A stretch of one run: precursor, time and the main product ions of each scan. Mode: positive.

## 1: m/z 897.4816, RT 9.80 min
above 60% of base peak at m/z 619.2931.
25-60% at m/z 563.2269,564.2247,675.3345.
5-25% at m/z 107.0486,163.1233,206.1283,219.1830,289.1768,415.2187,471.2377,513.2603,527.2899,563.3643,565.2196,620.2811,676.3658,711.2574,711.3102,711.3893,712.2774,732.4249.

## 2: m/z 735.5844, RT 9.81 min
above 60% of base peak at m/z 391.2551.
25-60% at m/z 163.1111,279.1352,392.2682,521.3909.
5-25% at m/z 164.1195,251.1318,297.1404,393.2715,409.2607,410.2641,493.4060,522.3378,522.3768,523.4045,539.4093,597.4822,623.4708,624.4844,651.5229,732.4320,735.5919.

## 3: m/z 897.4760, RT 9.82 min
above 60% of base peak at m/z 563.2311,619.2851.
25-60% at m/z 107.0520,163.1089,415.1716.
5-25% at m/z 149.0621,205.1301,287.1660,471.2491,527.3322,564.2311,620.3043,621.2908,675.3576,675.4205,676.3571,677.3571,711.3293,712.2708,731.4238,767.3483,768.3409.

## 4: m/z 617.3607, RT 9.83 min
above 60% of base peak at m/z 219.1789.
5-25% at m/z 125.9881,220.1716,258.3132,301.0472,309.1234,317.0836,333.1210,333.1551,334.1273,335.0865,336.1264,351.1208,420.4074,427.2483,475.1747,479.1727,500.3183,572.4320,595.2325,615.3630,615.5847.

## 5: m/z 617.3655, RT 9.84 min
above 60% of base peak at m/z 219.1775,220.1785.
25-60% at m/z 333.1165.
5-25% at m/z 194.1249,223.2140,253.1834,301.0427,309.0999,314.3190,335.0977,336.1049,338.1040,349.1295,351.1396,353.1192,459.3010,493.1606,508.3473,519.2084,535.1935,615.4740,617.3740.

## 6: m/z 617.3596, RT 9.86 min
above 60% of base peak at m/z 219.1774.
25-60% at m/z 205.1210.
5-25% at m/z 203.1501,215.9455,220.1907,291.1188,317.0942,321.0534,331.1346,333.1289,335.0828,336.1064,337.3368,393.1694,433.3458,480.2016,551.3021,569.2953,573.3685,590.2778,615.4757,615.5277.

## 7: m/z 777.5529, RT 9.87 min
above 60% of base peak at m/z 775.5425.
25-60% at m/z 267.0893,285.1065,717.5409,720.5464.
5-25% at m/z 121.0948,221.0858,286.0634,299.2282,323.2663,327.0867,355.0802,371.1262,450.3389,535.6126,579.3862,719.4724,719.5460,720.4936,722.5497,774.5050,775.4879.

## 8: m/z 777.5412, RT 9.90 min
above 60% of base peak at m/z 777.5402.
25-60% at m/z 267.0877,775.5425.
5-25% at m/z 221.0865,240.0936,249.0905,265.0720,303.9766,341.2572,391.2731,423.3694,446.2556,477.1379,541.3292,605.3947,665.4279,717.5085,718.5162,719.5091,720.5056,755.8613,774.4711.

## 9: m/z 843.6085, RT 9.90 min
above 60% of base peak at m/z 843.6183.
25-60% at m/z 163.1122,675.3616,731.5071,783.5788,783.6128,784.5767.
5-25% at m/z 141.0753,164.1115,199.0846,227.9036,283.1203,323.2710,485.4039,491.1624,535.1034,563.2298,698.4983,735.3620,784.6160,840.5031,841.9129.

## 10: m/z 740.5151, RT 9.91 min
above 60% of base peak at m/z 120.9676,164.0020,599.4651.
25-60% at m/z 95.0770,195.0020,577.5123,577.5842,578.5034,578.5994,598.5069,599.5107,600.5081,603.4824,697.4337,697.4835,698.4534.
5-25% at m/z 173.1327,265.2552,579.5130,600.4667,721.9623,738.4649.

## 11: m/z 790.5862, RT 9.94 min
above 60% of base peak at m/z 790.5889.
5-25% at m/z 192.1010,224.0079,225.1159,244.1117,265.1039,348.1776,349.1664,442.2338,483.2931,506.2545,506.3243,548.3932,618.4446,678.4410,728.4476,733.5114,775.6116,786.5638,786.6069,787.6125,788.5041.

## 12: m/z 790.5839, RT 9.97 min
above 60% of base peak at m/z 790.5896.
25-60% at m/z 786.5948,787.5998.
5-25% at m/z 167.0621,198.9655,221.1567,241.1674,244.9017,271.1336,348.1776,351.2313,394.1935,562.3361,618.4433,619.4579,674.4562,675.4942,678.4532,679.4798,726.3442,788.5239,788.5842.

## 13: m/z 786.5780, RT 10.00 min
above 60% of base peak at m/z 786.5893.
5-25% at m/z 674.4520,675.4774,784.5601.
below 5% at m/z 186.9560,228.0424,348.1814,363.1337,521.2218,549.5182,562.3494,600.3984,650.4040,656.9719,671.5141,672.4407,672.4850,675.4247,720.4324,764.5526,784.1637,784.2177.

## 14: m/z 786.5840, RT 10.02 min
above 60% of base peak at m/z 786.5916.
5-25% at m/z 432.2088,674.4644,675.4788,784.5803.
below 5% at m/z 110.0558,113.1281,184.0715,195.0011,198.9931,311.1602,317.1612,464.3156,562.3326,672.4415,673.4484,675.4086,741.4886,782.9647,783.5717,784.4789,785.0741.

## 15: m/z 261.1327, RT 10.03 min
above 60% of base peak at m/z 119.0397,174.8393,181.0188,196.0235,220.1795,259.1430.
25-60% at m/z 130.0684,210.8865,217.1574,241.2717.

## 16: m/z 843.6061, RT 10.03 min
above 60% of base peak at m/z 843.5984.
25-60% at m/z 761.6104,783.5862,784.5917.
5-25% at m/z 171.0894,173.0746,249.0473,260.1569,275.9653,305.0961,305.1439,307.1178,380.2969,407.0505,520.3374,556.1923,691.5328,692.5028,711.2584,776.4748,786.5575,840.5820.

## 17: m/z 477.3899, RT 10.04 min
above 60% of base peak at m/z 477.3965.
5-25% at m/z 119.9586,135.0112,153.0054,167.9964,169.9898,216.0428,256.0732,326.1482,401.0081,435.2288,444.3289,459.4597,474.5121,475.3171,475.3870,475.4317.

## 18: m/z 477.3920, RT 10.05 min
above 60% of base peak at m/z 477.3873.
below 5% at m/z 107.0833,168.1734,169.0016,237.1428,266.2412,318.1983,346.9749,397.8995,430.3629,456.4532,474.4677,475.2641,475.7061.

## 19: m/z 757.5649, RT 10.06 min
above 60% of base peak at m/z 757.5674.
5-25% at m/z 431.2435,515.3882,516.3873,645.4413,646.4568.
below 5% at m/z 135.1098,191.9996,216.0556,263.2523,322.7105,363.1613,363.2113,364.1990,371.2447,487.3108,533.3276,578.9320,584.4029,602.4415,681.4831,754.6907.

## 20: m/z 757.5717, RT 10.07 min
above 60% of base peak at m/z 757.5676.
5-25% at m/z 135.1243,167.9988,181.0485,195.0029,197.0898,233.1172,237.0764,265.2634,431.2407,432.2451,433.2460,439.3069,516.3607,544.3658,577.3691,593.3853,615.4530,645.4474,691.5165,755.5092,755.5540.

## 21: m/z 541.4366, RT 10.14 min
above 60% of base peak at m/z 261.1281,541.4344.
25-60% at m/z 401.2776.
5-25% at m/z 120.9700,153.1281,167.9946,209.0024,262.1148,283.2990,401.3273,402.2702,402.2956,403.2928,409.2206,441.7658,460.3868,471.3527,474.7819,475.9573,538.5618,539.2772,539.4141.

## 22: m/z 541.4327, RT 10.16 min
above 60% of base peak at m/z 541.4355.
25-60% at m/z 261.1249,401.2754.
5-25% at m/z 120.9476,175.0122,210.8824,215.1434,219.1710,279.1067,291.2304,324.9886,337.1135,358.9964,401.3714,402.2910,403.2785,465.2540,474.8280,486.1298,515.0422,539.3900.
below 5% at m/z 284.2689.

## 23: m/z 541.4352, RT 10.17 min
above 60% of base peak at m/z 261.1266,401.2862,541.4417.
5-25% at m/z 117.9608,120.9664,143.0996,187.0299,191.1494,214.0119,231.0723,262.1289,263.1373,282.3074,283.1217,402.2479,402.2898,420.2992,478.4670,538.4739,538.5547,539.3163,539.4346.

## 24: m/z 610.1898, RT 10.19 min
above 60% of base peak at m/z 355.0612.
25-60% at m/z 167.0538,221.0827,239.0968,266.9956,281.0417,285.0107,299.0623,356.0663.
5-25% at m/z 147.0628,149.0507,222.0835,268.9948,283.0334,300.0689,326.9633,357.0613,358.0581,400.9888,401.9652,415.0513,489.0613.

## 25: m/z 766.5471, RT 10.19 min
above 60% of base peak at m/z 164.0099,766.5411.
25-60% at m/z 120.9662,198.9718,723.5225.
5-25% at m/z 151.1389,176.9963,207.1054,273.9569,327.2136,401.1964,480.3147,537.2195,580.9565,593.3228,603.4969,625.5052,705.3708,744.2612,762.5001,763.4724,764.4799.

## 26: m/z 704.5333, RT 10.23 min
above 60% of base peak at m/z 286.1490,304.1559,322.1752,350.1709,434.2915,462.2910.
25-60% at m/z 190.1372,563.5015,704.5375.
5-25% at m/z 217.1383,226.1293,240.1512,245.1185,276.1740,287.1432,305.1572,323.1657,351.1827,435.3027,463.2882,564.5098,591.3940.

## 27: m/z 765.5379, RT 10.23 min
above 60% of base peak at m/z 765.5414.
5-25% at m/z 164.0092,167.9764,198.9817,265.2113,603.5332,625.4992,705.3982,706.3997,762.5043,763.5007,763.6144.
below 5% at m/z 97.0991,187.0034,217.1138,247.2424,282.2720,397.2205,449.0508,484.2773,557.2120,762.3022.

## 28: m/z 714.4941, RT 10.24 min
above 60% of base peak at m/z 577.5061.
25-60% at m/z 164.0103,445.0490,551.4943.
5-25% at m/z 120.9659,149.1307,195.0030,211.1462,233.2138,239.2435,249.1824,339.3027,368.8810,381.1327,405.2243,552.4868,571.4576,574.4787,575.4774,671.4565,688.4165,712.5020.

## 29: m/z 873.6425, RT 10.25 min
above 60% of base peak at m/z 873.6437.
5-25% at m/z 164.9456,167.9693,215.1223,282.8770,307.2601,419.1640,443.1306,478.9426,485.3062,552.4867,588.1768,661.3959,705.4032,705.4724,742.1840,743.9455,763.4163,766.5039,870.5751,871.7685,871.8680.

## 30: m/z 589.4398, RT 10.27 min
above 60% of base peak at m/z 589.4354.
25-60% at m/z 449.2713,587.5497.
5-25% at m/z 113.1014,283.0528,307.2656,309.1351,315.1133,367.0842,393.2315,394.0219,398.8467,423.1339,432.3105,450.2880,451.2764,489.9637,496.0181,557.9918,586.6299.
below 5% at m/z 387.2752.

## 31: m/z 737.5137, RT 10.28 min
above 60% of base peak at m/z 164.0078,599.5023.
25-60% at m/z 120.9707,577.5012,598.5022,697.4719.
5-25% at m/z 124.9310,136.1187,221.2224,260.0858,263.1288,301.0195,323.2862,333.2324,402.2340,576.9561,600.4788,612.3586,625.4137,722.4753,734.4283,735.4636.

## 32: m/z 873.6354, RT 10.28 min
above 60% of base peak at m/z 873.6339.
5-25% at m/z 183.0797,243.1097,249.0868,314.9703,321.1654,336.1963,349.1895,435.2061,508.9892,563.4720,643.4988,645.5243,667.7852,703.4760,703.5413,760.5256,802.5870,804.6081,851.1224,870.1385,871.5941.

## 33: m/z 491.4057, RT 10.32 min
above 60% of base peak at m/z 491.4012.
5-25% at m/z 117.9578,121.1005,153.9967,161.0692,167.9927,237.9778,291.0304,301.0133,316.7982,365.1497,373.7686,377.1417,424.8047,467.9860,479.2321.
below 5% at m/z 159.0188,459.2955.

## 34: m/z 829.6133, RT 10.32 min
above 60% of base peak at m/z 829.6163.
5-25% at m/z 223.1561,225.0430,239.0746,261.1413,263.0556,273.0639,273.1350,297.1108,327.2398,411.2909,411.9765,415.2236,479.3067,672.4589,702.3981,762.5073,762.5436,764.5703,825.5300,827.4786,827.6971.

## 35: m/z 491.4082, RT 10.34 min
above 60% of base peak at m/z 285.1424,422.2050,488.3059.
25-60% at m/z 223.2325,318.0471,343.8157,471.9397,488.4054.

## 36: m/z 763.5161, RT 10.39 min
above 60% of base peak at m/z 101.0725.
5-25% at m/z 103.0800,124.9374,265.2537,285.2751,415.2541,441.2503,459.2599,551.3456,625.5138,666.3383.
below 5% at m/z 120.9718,164.0078,165.1667,167.9757,415.2226,435.1980,439.1822,457.2572,471.2891,625.5565,636.3779.

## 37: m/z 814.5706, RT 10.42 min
above 60% of base peak at m/z 814.5671.
25-60% at m/z 748.4760.
5-25% at m/z 107.9643,148.0853,150.1111,151.1012,152.1129,173.1557,185.1360,214.1497,235.0656,237.9456,296.1400,465.4468,577.5013,596.2389,641.0461,679.4570,686.4505,770.4641,810.4630,811.4634.

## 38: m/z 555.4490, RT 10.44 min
above 60% of base peak at m/z 97.1065,268.2619,307.2769,317.0394,366.2816,401.2653,415.2635,423.1171,553.4059,555.4498.
25-60% at m/z 133.0953,163.1360,305.1802,350.1603,357.1497,403.2746,415.3086,416.2878,473.9766,484.1186,500.1487,511.4235.

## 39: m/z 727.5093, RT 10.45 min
above 60% of base peak at m/z 685.4349.
25-60% at m/z 686.4461.
5-25% at m/z 164.0121,563.5053,687.4394,727.4997.
below 5% at m/z 120.9644,195.0006,415.2254,497.2752,585.4984,586.4841,586.5120,589.5303,590.5231,683.5140,684.4604,685.2760,685.6400,688.4370,688.4876,702.4749.

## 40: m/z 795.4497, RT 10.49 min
above 60% of base peak at m/z 795.4497.
5-25% at m/z 120.9607,179.1318,192.0024,227.1837,255.9071,294.1888,453.1674,466.1073,473.2737,495.2572,547.1257,551.3564,552.3460,559.5426,566.0576,579.4978,599.4525,637.4023,653.5432,657.3661,793.5206.

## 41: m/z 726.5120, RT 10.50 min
above 60% of base peak at m/z 685.4403.
25-60% at m/z 164.0089,686.4448.
5-25% at m/z 120.9704,149.1324,194.9984,495.2619,563.5042,564.4933,585.4973,586.4841,589.5438,687.4508,726.5053.
below 5% at m/z 95.0829,145.9996,195.1272,245.1014,535.4609,627.4989,686.3024,723.2878.

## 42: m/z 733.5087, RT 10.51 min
above 60% of base peak at m/z 733.5067.
5-25% at m/z 161.0146,165.1630,177.1555,184.0639,185.9974,187.0623,194.9704,195.0008,205.0442,217.9570,241.0236,257.0743,294.2793,325.2727,338.0252,589.5049,590.5164,590.5666,731.4413,731.4858,731.5231.

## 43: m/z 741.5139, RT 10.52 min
above 60% of base peak at m/z 164.0075,741.5057.
25-60% at m/z 120.9677,195.0024,577.5192,599.4978.
5-25% at m/z 146.0057,441.2239,493.2418,549.4775,549.5085,550.4863,578.5272,600.5172,601.5067,603.5222,697.4135,697.4562,697.4871,698.5099,699.4828,739.5109.

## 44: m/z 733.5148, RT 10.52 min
above 60% of base peak at m/z 733.5065.
5-25% at m/z 176.9955,195.0016,242.0448,243.0581,251.2417,256.0661,256.0969,288.9561,299.1235,305.1035,311.1312,365.0405,467.2501,535.4666,589.5198,609.4778,643.4486,680.6885,690.9957,730.5786,731.4583.

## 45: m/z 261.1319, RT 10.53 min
above 60% of base peak at m/z 261.1319.
5-25% at m/z 108.0869,143.0901,167.0727,172.1102,177.1196,215.0053.

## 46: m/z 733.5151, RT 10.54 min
above 60% of base peak at m/z 243.0688,731.5405.
25-60% at m/z 135.1183,194.9988,195.0167,207.0470,215.0254,241.0441,242.0539,256.0702,287.2106,310.1299,353.1531,356.3195,418.2933,437.0430,478.2189,590.5154,591.5511,669.4398,705.5161,715.5101.

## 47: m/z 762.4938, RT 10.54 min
above 60% of base peak at m/z 762.5041.
5-25% at m/z 120.9767,133.9738,177.0735,182.1942,185.9911,194.9990,198.9690,200.9510,241.1117,248.9211,327.1853,429.2365,441.2643,484.2972,524.2728,565.5109,694.4304,723.4887,759.5253,760.4731,760.5766.

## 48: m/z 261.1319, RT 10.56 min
above 60% of base peak at m/z 261.1310.
5-25% at m/z 136.0744,145.9858,172.8792,183.1258,186.0499,217.1618,219.1246,220.8881,228.9047,232.8700.

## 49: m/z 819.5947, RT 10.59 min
above 60% of base peak at m/z 819.6006.
5-25% at m/z 142.9442,173.0764,179.0804,194.0954,216.9841,257.1190,415.1399,438.2719,463.1395,549.3989,576.4769,595.3383,596.3761,610.9813,670.4169,677.7946,707.4594,749.5226,816.5551,817.5938,817.6522.

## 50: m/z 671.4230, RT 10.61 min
above 60% of base peak at m/z 671.4169.
5-25% at m/z 164.0132,191.1760,212.0679,245.1033,249.1126,428.9587,509.3824,509.4410,511.4428,546.4731,549.4755,573.4577,584.5303,588.9950,629.4104,630.4070,669.3419,669.4188,669.4736,669.6038,669.6673.

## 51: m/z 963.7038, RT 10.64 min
above 60% of base peak at m/z 963.7009.
5-25% at m/z 386.9763,416.3946,479.0132,505.0158,565.3667,588.3359,591.1938,601.1205,612.9899,688.4360,695.5483,721.4589,771.6770,791.0082,877.5663,893.6634,960.2842,962.1248.
below 5% at m/z 706.3897,832.4608,960.6673.

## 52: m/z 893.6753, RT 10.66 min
above 60% of base peak at m/z 101.0671,142.9424,232.9760,400.2476,721.4563,746.4410,891.6124.
25-60% at m/z 226.9521,266.0688,283.2649,304.0632,328.0811,423.1736,455.1901,620.2867,714.4631,721.5151,729.0368,744.5218,756.4282,759.5033,831.5593.

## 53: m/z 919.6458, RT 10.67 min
above 60% of base peak at m/z 919.6584.
5-25% at m/z 140.0785,152.1418,167.0482,191.0374,196.0699,229.0745,275.0897,283.0929,293.0847,293.1711,307.2653,309.2703,386.0665,466.3239,504.2182,577.5227,745.5219,850.5634,859.4422,917.6414,918.1422.

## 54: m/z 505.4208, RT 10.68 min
above 60% of base peak at m/z 505.4252.
5-25% at m/z 115.9567,138.0576,167.9902,184.8877,234.1382,346.9681,350.9121,379.9908,381.0299,425.9357,439.9635,501.1237,503.2754,503.2940,503.4963.
below 5% at m/z 457.2841,467.1497,500.6893,502.4454.

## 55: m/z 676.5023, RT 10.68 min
above 60% of base peak at m/z 535.4783.
25-60% at m/z 107.0845,536.4783.
5-25% at m/z 123.1088,125.0997,141.0686,151.1543,165.0049,225.2257,237.2144,237.2311,268.2768,284.7997,365.3190,426.9683,447.3059,537.4738,549.4199,607.2269,640.9249,670.4112,674.4117.

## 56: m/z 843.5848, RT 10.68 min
above 60% of base peak at m/z 843.5949.
5-25% at m/z 243.1756,264.0509,310.1357,310.2369,351.1941,406.0438,509.2977,549.0607,590.5435,706.4509,711.0283,717.4548,720.7441,753.3961,762.5170,779.4423,780.9743,784.9915,787.4720,803.5693.
below 5% at m/z 783.1985.

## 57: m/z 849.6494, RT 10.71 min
above 60% of base peak at m/z 849.6466.
5-25% at m/z 109.0932,126.0994,165.0162,253.1516,309.2646,412.1462,452.2362,483.5750,549.0305,643.0224,685.4637,694.4478,743.0272,761.5984,765.5035,766.5161,767.0209,779.5802,802.9140,803.5515,845.1339.

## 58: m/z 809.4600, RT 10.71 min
above 60% of base peak at m/z 156.9848,158.1356,172.1963,244.1335,301.2144,542.1436,559.5469,560.6929,617.5655,636.9373,653.5690,659.4202,721.5019,721.6282,724.3535,747.4598,750.7320,767.4502,805.5670,805.6245,806.5439,807.4974.

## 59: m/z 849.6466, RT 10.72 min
above 60% of base peak at m/z 849.6361.
5-25% at m/z 215.1568,235.0977,237.2195,267.0880,283.2618,372.0939,781.5164,788.4758,845.5656.
below 5% at m/z 187.0885,216.0519,307.0489,364.8603,385.0052,391.1939,413.8797,466.2404,765.3727,827.4847,845.0694,845.6915.

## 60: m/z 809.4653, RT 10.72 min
above 60% of base peak at m/z 809.4615.
25-60% at m/z 807.5513.
5-25% at m/z 134.1242,195.0082,237.0710,249.0404,264.0708,366.0102,392.9463,421.3956,427.2262,457.2235,521.2826,521.5530,615.5797,615.6639,739.4027,744.5924,764.7046,806.5252,806.8356,807.4254.

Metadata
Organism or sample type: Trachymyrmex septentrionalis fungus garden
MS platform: maXis
Extract: DCM:MeOH 2:1
Material: fungus garden
Method: C18 UHPLC, maXis Q-TOF ESI
Study: 20180213 NSF FGA metadata MassIVE
Accession: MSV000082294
